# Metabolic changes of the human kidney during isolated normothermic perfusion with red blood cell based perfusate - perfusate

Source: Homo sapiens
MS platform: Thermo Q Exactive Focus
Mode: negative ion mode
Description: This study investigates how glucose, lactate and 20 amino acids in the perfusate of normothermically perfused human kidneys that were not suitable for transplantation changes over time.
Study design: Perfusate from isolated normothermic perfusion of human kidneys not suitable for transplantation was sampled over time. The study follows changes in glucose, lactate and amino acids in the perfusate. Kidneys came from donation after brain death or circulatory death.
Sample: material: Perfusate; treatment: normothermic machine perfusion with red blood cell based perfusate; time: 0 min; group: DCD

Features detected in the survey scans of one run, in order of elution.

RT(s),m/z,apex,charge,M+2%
19,207.066,6.0e4,-,-
19,150.056,6.0e4,-,-
19,271.060,5.9e4,-,-
19,127.897,5.9e4,-,-
19,197.082,5.8e4,-,-
19,217.087,5.6e4,-,-
19,183.102,5.6e4,-,-
19,131.035,5.5e4,-,-
19,257.082,5.4e4,-,-
19,207.102,5.2e4,-,-
19,173.082,5.0e4,-,-
19,183.004,4.9e4,-,-
19,171.066,4.9e4,-,-
19,205.087,4.9e4,-,-
19,239.836,4.8e4,-,-
19,585.853,4.5e4,-,-
19,261.818,4.5e4,-,-
19,203.071,4.4e4,-,-
19,223.097,4.4e4,-,-
19,219.066,4.4e4,-,-
19,247.097,4.3e4,-,-
19,269.082,4.2e4,-,-
19,271.097,4.1e4,-,-
19,195.102,4.0e4,-,-
19,255.102,3.9e4,-,-
19,257.045,3.5e4,-,-
19,221.104,2.1e5,-,-
19,81.046,1.3e5,-,-
19,96.986,8.6e4,-,-
19,183.097,7.9e4,-,-
19,360.785,7.3e4,-,-
19,315.254,7.2e4,-,-
19,169.087,7.0e4,-,-
19,108.021,6.6e4,-,-
19,253.793,6.6e4,-,-
19,233.825,5.8e4,-,-
19,270.796,4.4e4,-,-
19,336.766,4.3e4,-,-
19,287.080,3.9e4,-,-
19,141.092,3.6e4,-,-
19,207.139,3.6e4,-,-
19,183.066,3.5e4,-,-
19,436.691,3.3e4,-,-
19,277.108,3.2e4,-,-
20,156.921,1.2e5,-,-
20,175.124,8.5e4,-,-
20,416.815,7.0e4,1,-
20,235.120,6.1e4,-,-
20,157.006,5.4e4,-,-
20,333.131,5.1e4,-,-
20,301.831,4.7e4,-,-
20,144.923,3.9e4,-,-
20,343.885,3.9e4,-,-
20,161.935,1.6e5,-,-
20,189.139,1.2e5,-,-
20,396.754,5.5e4,-,-
20,420.752,3.7e4,-,-
20,244.961,2.9e4,-,-
21,163.008,4.2e4,-,-
21,296.828,1.6e5,-,-
21,238.912,9.2e4,-,-
21,85.029,5.1e4,-,-
21,292.836,1.9e5,-,-
22,201.906,1.8e5,-,-
22,224.104,2.9e4,-,-
22,222.107,3.2e4,-,-
23,87.045,1.9e5,-,-
23,214.082,3.0e4,-,-
23,160.954,8.0e4,-,-
23,221.874,6.0e4,-,-
23,112.001,3.8e4,-,-
23,180.078,4.8e4,-,-
24,340.795,5.1e4,-,-
24,76.970,6.7e4,-,-
24,264.944,3.4e4,-,-
24,334.797,3.4e4,-,-
25,394.867,7.6e4,1,-
25,116.895,3.6e4,-,-
25,223.872,4.4e4,-,-
25,338.795,4.3e4,-,-
25,174.887,4.0e4,-,-
25,317.889,3.4e4,-,-
25,101.061,2.0e5,-,-
27,316.890,1.4e5,-,-
27,337.796,3.6e4,-,-
28,194.856,5.6e4,-,-
29,315.893,3.9e4,-,-
29,173.957,3.2e4,-,-
30,143.915,5.5e4,-,-
30,151.043,3.2e4,-,-
31,196.853,5.2e4,-,-
32,125.900,3.4e4,-,-
33,99.926,3.1e4,-,-
35,95.980,8.3e4,-,-
35,96.977,5.8e4,-,-
35,125.900,3.4e4,-,-
38,234.872,3.7e4,-,-
42,125.900,3.7e4,-,-
42,238.870,4.0e4,-,-
44,240.871,5.3e4,-,-
